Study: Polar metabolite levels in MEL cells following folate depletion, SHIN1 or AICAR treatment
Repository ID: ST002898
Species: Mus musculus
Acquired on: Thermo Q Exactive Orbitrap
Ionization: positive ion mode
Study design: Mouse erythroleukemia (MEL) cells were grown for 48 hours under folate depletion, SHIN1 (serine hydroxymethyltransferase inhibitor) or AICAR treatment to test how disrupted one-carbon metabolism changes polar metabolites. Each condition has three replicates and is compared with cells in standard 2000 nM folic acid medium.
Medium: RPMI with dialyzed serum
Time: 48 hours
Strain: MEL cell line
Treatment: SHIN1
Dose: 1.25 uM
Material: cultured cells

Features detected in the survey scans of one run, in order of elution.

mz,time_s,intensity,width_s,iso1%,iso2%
204.051,640,2.8e5,28,-,-
86.060,640,2.7e5,121,-,-
253.009,640,2.5e5,11,-,-
361.592,640,2.4e5,8,32,-
184.066,640,2.4e5,23,-,-
268.103,641,3.4e5,23,-,-
102.055,642,1.0e6,96,-,-
338.077,642,9.7e5,9,8,-
133.061,642,5.7e5,28,-,-
349.074,642,4.4e5,16,-,-
257.077,642,4.2e5,16,-,-
174.040,642,3.8e5,51,-,-
329.062,642,3.3e5,15,-,-
196.082,642,3.1e5,14,-,-
236.077,642,3.0e5,21,-,-
173.056,642,2.7e5,80,-,-
307.077,642,2.6e5,14,-,-
184.082,642,2.6e5,9,-,-
224.077,642,2.3e5,28,-,-
260.077,644,2.3e5,43,-,-
187.035,645,1.3e6,21,8,-
344.119,645,6.6e5,9,10,-
248.088,645,4.0e5,11,-,-
321.093,645,3.9e5,61,-,-
203.067,645,3.9e5,53,-,-
128.034,645,3.5e5,41,-,-
143.045,645,3.3e5,16,-,-
192.051,645,3.1e5,55,-,-
292.103,645,3.0e5,23,6,-
169.025,645,2.9e5,18,-,-
131.045,645,2.9e5,23,-,-
264.071,645,2.3e5,31,-,-
231.061,645,2.3e5,14,-,-
294.082,646,6.9e5,25,11,-
309.095,646,5.9e5,95,-,-
149.056,647,2.0e6,30,-,-
223.075,647,7.1e5,14,-,-
357.056,647,6.8e5,11,11,-
244.045,647,2.8e5,16,-,-
176.962,647,2.6e5,18,-,-
185.056,647,2.5e5,51,-,-
292.067,647,2.4e5,25,-,-
196.046,649,1.1e6,30,-,-
201.001,649,9.3e5,18,-,-
203.053,652,2.1e6,9,-,-
413.104,652,1.5e6,13,14,4
285.072,652,7.9e5,14,13,-
418.060,652,7.7e5,11,14,-
198.098,652,5.1e5,11,-,-
244.079,652,3.7e5,11,-,-
266.087,652,3.5e5,30,-,-
210.076,652,3.4e5,11,-,-
254.087,652,3.3e5,18,-,-
172.024,652,2.6e5,23,-,-
378.067,652,2.5e5,15,7,-
359.072,652,2.4e5,22,8,-
345.043,654,4.8e5,11,12,-
333.086,654,3.8e5,44,-,-
274.056,656,5.4e5,14,12,-
240.142,656,3.3e5,147,-,-
243.027,656,2.8e5,23,-,-
489.086,656,2.7e5,13,22,-
259.045,656,2.2e5,13,-,-
228.051,658,6.6e5,14,-,-
252.993,658,6.4e5,10,-,-
276.072,658,5.1e5,39,13,-
617.949,658,4.3e5,9,-,-
330.093,658,2.6e5,11,-,-
348.056,658,2.3e5,30,-,-
380.112,660,4.4e5,10,18,-
205.082,661,1.3e6,14,7,-
324.093,661,8.4e5,22,12,-
230.043,661,7.6e5,11,-,-
309.046,661,5.9e5,11,4,-
346.125,661,5.8e5,13,13,-
337.088,661,5.3e5,33,13,-
320.098,661,4.8e5,61,13,-
287.087,661,4.1e5,14,13,-
182.045,661,4.1e5,21,-,-
319.077,661,4.0e5,19,5,-
618.074,661,3.6e5,16,-,-
273.037,661,3.4e5,15,-,-
120.029,661,2.7e5,9,-,-
618.324,661,2.3e5,9,-,-
248.077,661,2.3e5,69,-,-
342.103,661,2.2e5,11,-,-
746.099,661,2.2e5,11,-,-
207.998,663,7.3e5,16,-,-
627.950,663,4.1e5,18,-,-
226.047,663,3.6e5,14,-,-
289.067,663,2.7e5,16,-,-
332.074,663,2.4e5,10,-,-
371.025,664,4.0e5,8,-,-
88.039,665,8.1e5,14,-,-
200.056,665,5.8e5,21,-,-
200.041,665,5.3e5,21,-,-
693.012,665,5.3e5,11,-,-
439.021,665,4.4e5,14,35,10
226.044,665,3.6e5,23,-,-
295.051,665,2.7e5,16,9,8
165.051,665,2.5e5,34,-,-
176.056,665,2.3e5,18,-,-
454.998,666,4.1e5,14,17,-
367.036,666,2.3e5,14,31,28
191.019,668,8.3e5,23,-,-
210.061,668,6.5e5,14,-,-
428.037,668,5.4e5,23,15,-
620.199,668,4.9e5,21,-,-
714.981,668,4.1e5,11,-,-
376.051,668,3.9e5,16,16,-
759.976,668,3.3e5,21,-,-
171.040,668,2.3e5,25,-,-
322.077,669,4.8e5,16,16,-
359.085,669,3.6e5,10,7,-
288.072,670,8.7e5,22,-,-
547.000,670,6.3e5,13,19,21
348.070,670,6.2e5,18,13,-
707.000,670,5.1e5,11,-,-
278.087,670,4.7e5,54,-,-
617.949,670,3.9e5,14,-,-
358.041,670,3.8e5,17,8,-
482.108,670,2.5e5,10,8,30
358.098,670,2.4e5,13,-,-
567.971,670,2.3e5,16,-,-
351.067,671,1.2e6,15,12,2
191.067,672,1.3e6,16,-,-
195.977,672,9.9e5,11,-,-
178.951,672,5.9e5,14,-,-
319.114,672,4.5e5,11,13,-
589.046,672,3.5e5,16,-,-
481.124,673,8.8e5,24,20,-
247.094,674,1.5e6,32,9,-
291.130,674,1.4e6,11,13,-
333.094,674,7.8e5,13,14,-
257.077,674,5.3e5,17,13,-
116.034,674,3.6e5,14,-,-
160.024,674,2.9e5,14,-,-
363.054,674,2.8e5,13,-,-
203.151,677,2.1e6,18,8,-
442.064,677,1.9e6,37,-,-
207.061,677,7.5e5,16,-,-
620.074,677,4.2e5,23,-,-
619.823,677,3.8e5,18,-,-
619.948,677,3.4e5,32,-,-
428.107,677,3.2e5,9,21,-
708.512,677,3.2e5,23,-,-
208.046,677,2.3e5,71,-,-
509.119,678,1.3e6,14,-,-
527.130,678,1.3e6,14,-,-
305.062,678,3.6e5,13,-,-
441.067,679,4.5e5,38,-,-
708.368,679,2.7e5,14,-,-
708.225,679,2.5e5,16,-,-
289.114,679,2.4e5,14,-,-
744.084,681,1.6e6,11,26,8
372.545,681,1.5e6,13,24,-
305.098,681,7.5e5,11,10,-
261.037,681,7.3e5,11,7,-
172.061,681,3.3e5,23,-,-
510.123,681,3.1e5,11,-,-
278.064,681,3.0e5,9,-,-
396.107,681,2.6e5,13,-,-
528.133,681,2.6e5,13,-,-
362.120,682,5.2e5,11,15,-
319.086,682,2.5e5,16,-,-
177.087,683,1.2e6,25,-,-
330.093,683,4.8e5,10,13,-
283.019,683,4.2e5,10,-,-
127.039,683,3.7e5,14,-,-
225.016,683,3.3e5,14,-,-
243.027,683,3.0e5,11,-,-
443.067,683,3.0e5,38,-,-
591.124,683,2.7e5,14,-,-
431.103,685,6.5e5,13,10,6
449.077,685,3.8e5,13,22,-
140.995,686,8.3e5,14,-,-
243.072,686,7.0e5,16,-,-
110.035,686,3.1e5,14,-,-
434.106,686,2.6e5,10,-,-
318.082,687,2.1e6,16,-,-
410.086,688,8.6e5,11,16,-
354.602,688,6.7e5,19,27,-
208.983,688,6.5e5,14,-,-
468.092,688,5.2e5,13,-,-
204.027,688,2.4e5,11,-,-
409.103,688,2.4e5,9,-,-
271.056,689,3.2e5,14,-,-
277.103,690,9.1e5,10,9,-
447.019,690,8.3e5,25,20,-
191.103,690,7.7e5,30,-,-
199.108,690,4.4e5,48,-,-
330.030,690,4.3e5,31,-,-
157.025,690,4.3e5,14,-,-
462.993,690,3.6e5,25,-,-
205.082,690,3.0e5,18,-,-
245.077,690,2.6e5,18,-,-
258.110,693,1.3e6,5,8,-
552.114,693,9.2e5,18,22,-
113.071,693,9.0e5,9,-,-
180.087,693,8.4e5,119,-,-
185.092,693,8.2e5,9,-,-
484.277,693,6.4e5,15,26,3
301.067,693,3.3e5,46,14,-
404.026,693,3.1e5,15,6,-
172.116,693,2.9e5,209,-,-
263.088,695,1.2e6,10,11,-
291.082,695,6.4e5,11,12,-
181.009,695,5.9e5,30,-,-
317.098,695,5.9e5,18,13,-
290.146,695,5.1e5,11,-,-
313.064,695,3.7e5,11,14,-
482.998,695,2.5e5,17,8,-
394.092,696,8.6e5,13,20,-
537.100,697,1.0e6,14,41,-
437.098,697,9.3e5,11,17,-
252.993,697,7.0e5,31,-,-
162.076,697,5.7e5,60,-,-
361.088,697,4.4e5,11,15,-
279.159,697,4.4e5,240,-,-
279.082,697,2.3e5,18,-,-
349.088,697,2.2e5,23,-,-
190.035,700,2.6e5,71,-,-
351.067,702,7.3e5,12,12,-
323.069,703,1.4e6,13,24,-
308.108,703,4.0e5,15,12,-
362.063,704,1.4e6,9,14,-
645.132,704,6.8e5,14,25,14
344.109,704,4.7e5,12,15,-
320.589,705,3.1e5,10,-,-
262.051,706,9.3e5,50,2,-
267.119,706,2.3e5,33,-,-
472.124,708,4.2e5,10,15,-
285.072,708,2.3e5,14,-,-
226.180,709,4.3e5,214,-,-
358.099,709,4.0e5,11,32,-
355.610,709,3.0e5,13,25,-
172.024,709,2.9e5,18,-,-
238.038,709,2.2e5,11,-,-
467.997,710,3.8e5,11,-,-
168.990,711,6.1e5,14,-,-
364.099,711,5.5e5,11,31,-
746.099,711,2.9e5,16,-,-
150.979,711,2.8e5,14,-,-
489.966,711,2.5e5,9,11,-
657.124,711,2.3e5,16,-,-
745.202,713,1.4e6,14,34,12
259.092,713,3.2e5,14,17,-
651.114,713,2.9e5,14,-,-
637.141,713,2.7e5,16,-,-
298.187,713,2.4e5,9,-,-
484.117,716,1.3e6,13,20,7
195.025,716,6.4e5,14,-,-
311.084,716,5.9e5,11,25,-
346.072,716,4.6e5,8,22,-
275.567,716,4.1e5,11,-,-
590.090,716,3.8e5,16,-,-
309.586,716,3.6e5,13,-,-
298.570,716,2.8e5,11,35,-
277.103,718,1.4e6,14,12,-
146.165,718,1.1e6,23,12,-
84.044,718,3.8e5,16,-,-
618.164,718,3.2e5,16,-,-
641.151,720,2.6e5,14,-,-
263.088,722,1.4e6,10,10,-
375.224,722,1.2e6,10,17,-
245.077,722,5.1e5,12,-,-
556.138,722,3.8e5,14,-,-
465.101,724,6.3e5,23,-,-
188.116,725,1.5e6,14,18,-
249.072,725,9.3e5,12,12,-
380.076,725,5.6e5,8,18,-
278.573,725,5.3e5,10,22,-
388.110,725,5.2e5,10,31,-
321.093,725,3.3e5,12,-,-
276.196,727,1.1e6,162,-,-
499.004,727,8.3e5,12,11,2
520.973,727,5.4e5,12,17,13
201.040,727,5.2e5,12,-,-
331.077,727,4.0e5,8,16,-
244.191,727,2.3e5,159,-,-
312.093,727,2.2e5,9,-,-
338.065,728,1.5e6,10,10,-
338.342,728,1.5e6,179,29,-
524.956,728,1.1e6,14,17,12
436.102,728,7.5e5,12,20,-
444.032,728,4.9e5,38,-,-
320.054,728,4.7e5,9,11,-
528.926,728,2.8e5,17,25,18
523.973,729,1.7e6,14,19,10
228.196,729,6.3e5,249,-,-
243.027,729,5.8e5,16,-,-
225.016,729,2.7e5,18,-,-
225.072,729,2.3e5,28,-,-
292.982,732,5.9e5,14,6,-
176.995,732,2.7e5,16,-,-
441.099,732,2.3e5,10,14,-
310.201,732,2.2e5,139,-,-
310.009,733,1.1e6,15,-,-
362.072,733,3.1e5,15,16,-
193.035,734,5.6e5,12,-,-
147.029,734,4.1e5,14,-,-
139.003,734,4.0e5,14,-,-
175.024,734,3.7e5,16,-,-
129.018,734,3.0e5,14,-,-
698.973,734,2.4e5,14,-,-
341.004,736,2.1e6,15,7,3
256.030,736,9.4e5,14,12,16
297.057,736,9.0e5,14,14,12
230.990,736,5.8e5,14,-,-
274.041,736,3.9e5,13,-,-
362.986,736,3.0e5,16,5,-
234.077,743,1.1e6,90,-,-
369.250,744,6.8e5,21,17,-
364.203,744,2.6e5,13,53,-
133.097,746,1.3e6,16,7,-
214.091,746,1.2e6,217,-,-
115.087,746,5.2e5,19,-,-
112.051,746,4.9e5,12,-,-
606.086,746,4.1e5,14,22,-
194.118,746,3.3e5,440,-,-
378.058,747,5.8e5,12,15,2
546.989,747,3.3e5,14,19,-
194.085,748,5.5e5,188,-,-
522.989,749,2.7e5,14,14,-
527.942,749,2.5e5,15,33,15
202.647,750,9.1e5,19,19,-
301.067,750,3.1e5,14,12,-
258.110,753,1.0e6,5,8,-
112.051,753,9.1e5,21,-,-
179.129,753,4.4e5,26,27,-
357.250,754,1.4e6,24,17,3
307.084,757,5.9e5,5,-,-
229.119,757,2.5e5,35,-,-
144.102,760,1.9e6,19,7,-
392.083,760,1.6e6,15,18,-
414.065,760,4.4e5,14,15,-
255.098,760,3.3e5,42,-,-
261.121,760,2.2e5,86,12,-
156.077,762,6.9e5,83,8,-
390.959,769,7.6e5,24,-,-
243.158,769,3.6e5,23,25,-
177.033,774,7.2e5,16,-,-
231.044,774,3.5e5,16,-,-
328.058,775,1.5e6,13,12,6
288.065,775,3.0e5,14,13,-
177.087,783,7.8e5,26,-,-
113.071,783,6.0e5,8,-,-
613.160,783,4.1e5,8,-,-
258.110,784,7.1e5,5,9,-
250.038,784,3.3e5,11,-,-
467.108,786,2.1e6,11,16,3
289.140,788,4.0e5,28,17,-
438.118,789,4.6e5,11,-,-
586.995,789,2.8e5,13,25,-
563.978,790,1.0e6,17,24,15
545.966,790,6.8e5,16,29,-
152.057,792,2.9e5,19,-,-
258.110,793,7.9e5,4,8,-
334.077,793,3.5e5,12,14,-
455.082,795,1.3e6,12,-,-
216.632,802,5.7e5,21,-,-
714.894,805,6.7e5,47,-,-
366.215,805,2.4e5,16,-,-
714.644,807,1.2e6,47,-,-
90.095,807,7.3e5,18,-,-
154.124,807,6.4e5,18,-,-
135.088,807,4.6e5,19,-,-
84.081,807,3.3e5,18,-,-
128.071,807,3.3e5,25,-,-
136.100,807,2.3e5,18,-,-
258.110,807,4.1e5,4,-,-
137.117,810,2.6e5,18,-,-
779.611,811,4.8e5,33,-,-
659.595,811,3.7e5,13,-,-
660.057,811,2.9e5,18,-,-
714.811,813,1.0e6,40,-,-
659.749,813,7.7e5,22,-,-
659.903,813,5.1e5,36,-,-
659.672,813,4.8e5,33,-,-
612.838,813,4.1e5,18,-,-
612.624,813,3.2e5,13,-,-
714.727,814,1.3e6,38,-,-
659.826,814,7.3e5,27,-,-
779.701,814,5.0e5,25,-,-
714.393,814,3.6e5,19,-,-
612.695,814,2.9e5,24,-,-
857.471,814,2.5e5,21,-,-
714.477,816,6.7e5,34,78,-
113.071,817,3.5e5,7,-,-
258.110,817,3.3e5,4,-,-
857.371,819,3.3e5,30,-,-
175.111,820,3.1e5,7,-,-
779.884,820,2.3e5,38,-,-
779.429,822,4.7e5,40,-,-
175.127,822,4.1e5,9,-,-
175.111,823,5.1e5,10,-,-
612.766,823,3.4e5,9,-,-
779.337,823,3.1e5,31,-,-
779.793,824,3.8e5,28,-,-
175.107,824,2.6e5,12,-,-
